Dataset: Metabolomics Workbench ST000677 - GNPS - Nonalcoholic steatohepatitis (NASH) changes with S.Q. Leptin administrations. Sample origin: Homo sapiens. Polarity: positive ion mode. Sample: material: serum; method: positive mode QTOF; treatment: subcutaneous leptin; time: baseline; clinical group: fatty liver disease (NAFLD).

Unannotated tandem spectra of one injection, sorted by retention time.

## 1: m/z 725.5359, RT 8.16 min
M/Z|RA
59.0626|2
335.1155|2
335.1281|3
413.2856|2
542.4760|4
542.4959|8
609.3781|3
609.4059|3
643.5252|47
643.5834|2
665.4320|3
665.4597|6
665.5278|5
666.4478|2
666.4751|12
666.4966|2
708.5100|2
725.5410|100

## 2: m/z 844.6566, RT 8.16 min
M/Z|RA
184.0728|11
785.5475|4
786.5919|86
788.6182|10
844.6581|100

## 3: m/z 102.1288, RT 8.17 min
M/Z|RA
57.0720|2
60.0467|58
60.0830|29
74.0983|2
84.0809|2
102.1281|100

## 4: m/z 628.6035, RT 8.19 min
M/Z|RA
250.2466|3
252.2743|1
262.2534|14
264.2678|12
266.2867|1
280.2596|1
280.2715|1
282.2752|3
328.2842|1
328.2927|1
329.2883|1
339.2716|1
339.2905|1
340.2897|2
341.2930|1
347.3233|1
350.3497|1
354.3002|1
383.3013|1
411.3510|4
439.3682|3
592.5272|1
593.5273|2
593.5550|5
598.5774|3
610.5919|8
611.5441|2
628.5962|100

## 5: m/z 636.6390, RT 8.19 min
M/Z|RA
59.0633|8
250.2470|3
250.2561|4
264.2660|29
337.2685|19
339.2868|16
554.4590|5
600.6199|5
601.5138|48
601.5455|5
618.5657|4
618.6142|81
619.5250|6
619.5433|3
619.5876|8
636.6299|100

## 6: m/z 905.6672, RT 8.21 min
M/Z|RA
640.5935|4
764.5891|14
823.6595|67
905.6631|100

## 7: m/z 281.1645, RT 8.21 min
M/Z|RA
122.0324|4
149.0229|63
150.0268|76
151.0280|100
206.0902|7
207.0916|19
281.1649|24

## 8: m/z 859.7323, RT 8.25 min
M/Z|RA
184.0735|13
801.6799|100

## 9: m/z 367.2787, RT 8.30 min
M/Z|RA
88.1128|100
89.1162|41
322.3105|6

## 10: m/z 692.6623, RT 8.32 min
M/Z|RA
59.0626|5
301.1411|24
302.1425|12
413.2614|49
414.2682|77
657.5549|3
692.6642|100

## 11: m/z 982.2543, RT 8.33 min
M/Z|RA
266.9997|1
281.0493|4
282.2754|1
297.0834|2
341.0154|3
355.0692|13
371.1009|14
429.0902|7
445.1213|9
519.1293|3
790.5977|1
823.6565|1
836.6552|1
837.6822|1
837.7169|1
838.6935|3
921.6240|1
922.6563|2
965.7720|1
982.2505|100

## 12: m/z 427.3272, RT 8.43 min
M/Z|RA
105.0281|2
139.1153|3
149.0190|3
162.9508|12
185.1158|16
203.1301|4
222.0207|5
264.2731|17
301.1324|1
383.1889|3
418.2909|3
418.3231|24
427.3258|100

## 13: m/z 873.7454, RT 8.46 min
M/Z|RA
184.0731|13
815.6974|100
873.7438|26

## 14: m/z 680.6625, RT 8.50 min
M/Z|RA
59.0628|16
264.2670|1
381.2968|16
383.3133|9
407.3143|6
409.3282|4
435.3441|3
463.3744|2
491.4056|1
495.2628|4
519.4370|1
547.4717|3
551.3262|5
575.5020|9
603.5307|4
604.5986|4
607.3867|7
622.6126|1
662.6418|1
663.4489|29
678.4937|1
680.6599|100

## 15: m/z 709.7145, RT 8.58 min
M/Z|RA
59.0645|4
88.1135|11
103.1352|1
236.2339|1
264.2790|1
411.3446|3
431.2398|3
551.3412|1
552.3392|1
604.5628|1
604.6097|7
619.5004|2
622.6163|5
632.6024|1
632.6269|1
664.4290|3
664.4559|3
692.6694|1
709.7052|100

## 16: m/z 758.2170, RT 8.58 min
M/Z|RA
147.0627|1
184.0708|5
207.0305|1
221.0826|3
281.0493|14
295.1031|1
326.9630|1
341.0168|5
355.0666|4
415.0346|4
429.0872|7
503.1033|11
741.2024|1
758.2183|100

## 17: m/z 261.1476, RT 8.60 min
M/Z|RA
71.0879|6
95.0844|4
98.9753|100
99.9789|24
99.9894|15
139.9997|52
141.0053|35
141.0359|18
152.1078|5
159.0319|9
160.0034|42
160.0338|23
200.0572|5
226.1572|11

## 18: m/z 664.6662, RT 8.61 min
M/Z|RA
59.0636|9
278.2749|1
278.2890|2
279.2855|3
280.2861|1
297.2986|1
298.3037|1
383.1370|1
439.1954|1
495.2725|2
496.2672|4
551.3243|1
552.3309|4
606.6120|1
608.3986|6
628.6058|1
629.5126|1
629.5457|3
646.6414|22
647.5558|1
647.6637|2
662.5679|1
664.6660|100

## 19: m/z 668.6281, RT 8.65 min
M/Z|RA
264.2692|5
265.2554|4
282.2767|6
283.2558|3
300.2856|6
318.3021|4
339.2868|14
369.2943|9
369.3291|18
383.3140|5
395.3094|11
397.3270|4
409.3182|3
563.5019|18
632.6156|3
632.6402|10
633.5774|60
650.6353|100
651.5713|5

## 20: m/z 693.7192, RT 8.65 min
M/Z|RA
88.1134|23
262.2527|10
301.1388|8
302.1406|11
302.1617|3
303.1451|9
337.2743|16
338.2808|5
339.2853|5
394.3521|3
395.3392|5
413.2610|21
414.2691|48
415.2693|40
588.5795|3
606.6112|14
606.6326|2
612.6246|3
630.6110|29
630.6426|9
634.6084|4
648.6223|19
658.5546|14
658.5808|22
658.6465|5
675.6524|10
676.6083|22
693.7179|100

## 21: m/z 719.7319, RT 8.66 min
M/Z|RA
88.1122|20
184.0708|2
184.0844|3
185.0805|2
283.2724|1
283.2843|1
301.1383|3
351.2099|2
441.2816|5
441.2996|9
589.4615|5
618.6014|9
632.5887|1
632.6274|20
701.6569|7
701.6783|6
702.5496|5
717.4005|5
719.7300|100

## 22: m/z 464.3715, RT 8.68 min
M/Z|RA
73.8755|3
74.0980|68
149.0327|7
184.0700|3
222.0263|4
341.0234|4
425.7901|3
434.3336|21
434.8486|3
447.1277|14
464.3677|100

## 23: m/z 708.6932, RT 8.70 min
M/Z|RA
59.0631|8
88.1138|2
368.3437|1
410.3515|1
411.3392|4
412.3431|1
430.2341|1
435.3361|2
462.3580|2
495.2582|3
548.4550|1
549.4620|2
549.4936|2
551.3206|4
575.4937|2
607.3986|3
632.6381|1
645.6261|2
650.6172|2
650.6494|1
663.4543|9
673.5558|1
691.4619|2
691.5158|2
691.5687|3
691.6296|2
706.4380|2
708.6918|100

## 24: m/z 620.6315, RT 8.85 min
M/Z|RA
266.2829|17
284.2955|3
354.3708|7
602.6222|23
620.6277|100

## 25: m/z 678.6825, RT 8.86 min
M/Z|RA
59.0627|8
88.1127|1
133.0892|1
247.2036|1
291.2368|1
339.2757|1
379.3176|1
580.5319|3
616.5106|1
618.1552|1
618.1837|1
619.4227|1
620.6308|1
620.6672|1
642.6444|2
643.5444|1
643.5725|2
643.6396|1
659.6371|1
660.6511|10
661.4481|5
661.6376|1
661.6767|1
661.7077|1
672.5996|2
672.6411|1
676.4052|1
678.6833|100

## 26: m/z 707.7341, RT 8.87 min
M/Z|RA
59.0659|2
88.1130|18
317.1110|4
338.2783|3
409.3660|1
410.3653|1
429.2401|16
461.3468|1
468.3961|2
523.4713|3
524.4705|13
608.6334|5
620.6297|7
626.5917|1
629.5310|3
630.5257|3
630.5598|1
632.6405|1
647.5520|3
648.5544|6
649.5453|2
662.6174|1
672.5847|8
672.6735|3
690.5872|2
690.7188|4
705.2161|2
707.7354|100

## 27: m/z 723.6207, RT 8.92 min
M/Z|RA
59.0619|11
74.0978|14
264.2646|11
282.2747|2
426.3777|2
495.2651|2
495.2788|3
551.3186|3
607.3827|5
614.6298|5
632.6279|67
650.6372|17
650.6632|9
663.4202|5
663.4560|26
664.4493|2
706.4960|22
723.6194|100

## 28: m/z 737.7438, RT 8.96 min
M/Z|RA
88.1135|28
264.2687|3
614.6257|1
632.6307|23
650.6457|9
737.7454|100

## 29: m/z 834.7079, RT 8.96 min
M/Z|RA
184.0735|7
221.0824|5
267.0023|3
281.0520|9
283.0455|4
355.0664|13
356.0734|9
357.0685|15
417.0322|3
429.0938|4
521.4426|5
521.4638|3
523.4655|2
535.4296|8
537.4489|17
547.4696|8
561.4531|7
563.4580|4
575.5001|4
579.1090|3
589.4820|11
591.4888|3
617.4978|2
651.5178|3
651.5912|2
775.5272|4
817.6947|6
834.7085|100

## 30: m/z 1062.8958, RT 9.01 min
M/Z|RA
413.2642|9
672.6202|100
1062.8936|82

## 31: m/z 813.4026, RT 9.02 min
M/Z|RA
184.0724|26
185.0763|1
709.3771|2
710.3818|1
711.3757|24
813.3997|100

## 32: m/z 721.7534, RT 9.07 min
M/Z|RA
59.0634|7
88.1129|24
184.0718|2
337.2769|2
347.2906|2
369.3470|3
370.3583|3
397.2750|14
424.3758|3
537.4855|2
538.4954|2
580.5303|8
580.5544|3
622.6456|3
634.6402|7
634.6670|3
653.6450|2
686.6109|7
686.6376|7
704.6520|2
704.6838|2
721.7473|100

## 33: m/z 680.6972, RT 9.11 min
M/Z|RA
369.3533|5
495.2645|15
551.3257|17
607.3903|21
663.4467|100
680.6917|22

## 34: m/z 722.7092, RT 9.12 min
M/Z|RA
59.0635|8
369.3495|1
423.3436|5
423.3683|1
425.3579|7
435.3480|2
437.3539|2
439.3692|1
449.3669|2
451.3714|2
463.3754|3
465.3893|1
477.3948|2
479.4028|1
505.4115|1
521.4464|1
533.4481|1
547.4713|2
549.4940|1
561.4753|1
561.4943|1
575.5038|3
589.5179|4
603.5289|2
646.6487|2
705.4960|2
705.5974|1
722.7078|100

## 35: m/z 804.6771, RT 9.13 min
M/Z|RA
88.1135|1
184.0735|9
313.2640|1
413.2639|22
414.2684|24
493.4232|1
495.4391|2
521.4581|1
533.4124|1
573.4896|3
575.4948|6
575.5208|1
577.5137|3
601.5065|1
621.4824|5
686.6378|1
744.6215|1
745.4744|4
786.6654|1
787.6408|1
804.6791|100

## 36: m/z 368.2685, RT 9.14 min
M/Z|RA
88.1122|100
89.1162|45
90.1181|12
102.0908|4
145.0997|4
199.9603|5
281.0932|3
322.2985|6
323.3050|9
368.2667|74

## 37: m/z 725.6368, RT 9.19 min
M/Z|RA
59.0625|9
335.1261|1
413.2644|2
426.3860|1
429.3740|1
542.4747|1
542.4999|2
643.5294|1
652.6684|1
665.4622|3
666.4886|5
708.6558|1
725.6317|100

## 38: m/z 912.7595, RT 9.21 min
M/Z|RA
277.2149|1
575.5043|3
577.5143|1
589.4819|2
591.4954|2
597.4901|1
599.4971|6
601.5109|6
613.4792|10
615.4950|14
617.5142|4
621.4834|1
625.5090|2
627.5344|1
769.5906|1
824.6397|1
877.7228|6
894.7401|1
895.7298|18
912.7531|100

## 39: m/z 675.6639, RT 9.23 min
M/Z|RA
360.3500|33
640.6240|100
658.6349|6
675.6610|10

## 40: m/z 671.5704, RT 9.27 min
M/Z|RA
161.1340|2
215.1755|2
287.2780|2
303.2301|5
313.2741|4
341.3028|3
342.3127|2
367.3312|2
369.3504|59
370.3438|4
393.2962|2
397.3513|3
398.3769|3
635.5881|2
636.5977|25
654.6003|3
671.5735|100

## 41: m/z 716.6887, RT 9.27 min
M/Z|RA
59.0631|23
714.3962|1
716.6888|100

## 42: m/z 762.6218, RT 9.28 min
M/Z|RA
184.0726|9
463.3754|9
465.3921|33
491.4078|18
519.4354|13
545.4542|14
573.4841|21
601.5157|7
680.6194|100
702.6002|5
745.6284|6

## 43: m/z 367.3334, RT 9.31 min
M/Z|RA
88.1135|100
89.1163|35
133.1030|3
145.1020|4
159.1153|3
322.3139|5
367.3346|86

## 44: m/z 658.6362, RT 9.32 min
M/Z|RA
360.3497|15
640.6266|100
658.6431|42

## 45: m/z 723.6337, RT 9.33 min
M/Z|RA
59.0624|6
88.1129|14
339.2967|1
340.2979|1
423.3822|1
423.4104|1
424.3784|1
495.2614|1
551.3245|1
551.3414|1
582.5379|1
607.3935|5
636.6589|8
660.6583|2
663.4482|16
663.5042|1
664.4511|3
665.6340|1
674.6586|1
678.6605|1
681.5903|1
688.6315|6
705.7025|1
706.4863|3
706.6340|2
721.3467|1
721.4188|1
723.6349|100

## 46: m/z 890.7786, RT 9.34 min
M/Z|RA
261.2225|2
573.4852|10
575.4990|6
576.5034|5
577.5157|14
589.4737|3
590.4821|6
591.4899|13
592.4989|7
593.5031|8
599.4954|11
601.5150|6
602.5223|4
603.5281|7
616.4976|4
617.5042|6
837.7311|4
855.7392|53
873.7411|9
890.7707|100

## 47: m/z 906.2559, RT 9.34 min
M/Z|RA
207.0332|1
221.0834|3
266.9995|1
281.0505|3
295.1000|1
341.0161|3
355.0685|10
369.1232|1
415.0352|1
429.0879|15
503.1071|1
577.1097|1
651.1300|1
889.2310|1
906.2548|100

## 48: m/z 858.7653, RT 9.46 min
M/Z|RA
547.4691|100
549.4846|13
561.4446|3
573.4832|14
575.4993|22
599.5020|7
601.5164|14
602.5191|3
613.4785|4
823.6765|4
841.6846|33

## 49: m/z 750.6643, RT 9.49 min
M/Z|RA
88.1130|8
339.2910|1
451.3755|8
453.3926|6
463.3741|2
465.3878|1
477.3918|8
479.4070|4
491.4102|2
493.4251|4
494.4980|1
505.4157|2
507.4380|2
519.4327|1
521.4461|2
522.5276|1
533.4605|1
549.4800|17
561.4843|1
561.5059|1
563.5084|2
575.4951|2
575.5197|1
577.5276|1
589.5208|1
591.5306|1
603.5247|2
750.6615|100

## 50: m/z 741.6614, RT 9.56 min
M/Z|RA
439.3727|2
439.3891|1
440.3739|8
441.3773|8
442.3881|6
465.3863|3
466.3817|3
466.4018|4
467.4011|13
468.4045|9
469.4097|4
470.4202|2
494.4294|3
495.4280|3
496.4267|2
496.4447|2
523.4601|3
524.4623|3
526.4714|2
551.4725|2
551.5051|3
552.5016|4
554.5052|2
578.5253|2
579.5233|7
580.5180|5
580.5404|3
741.6591|100

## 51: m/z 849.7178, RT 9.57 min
M/Z|RA
59.0626|2
59.0696|1
102.1283|6
103.0902|1
103.1300|1
184.0730|1
537.5081|1
550.5024|1
567.4823|1
575.4759|1
575.5007|1
576.5048|2
576.5491|1
577.4814|1
577.5161|2
578.5074|2
579.5165|1
592.4772|1
666.6028|1
677.5338|1
762.5875|3
762.6169|2
767.6245|1
790.5997|1
808.6547|2
813.7660|1
814.7245|1
849.7286|100
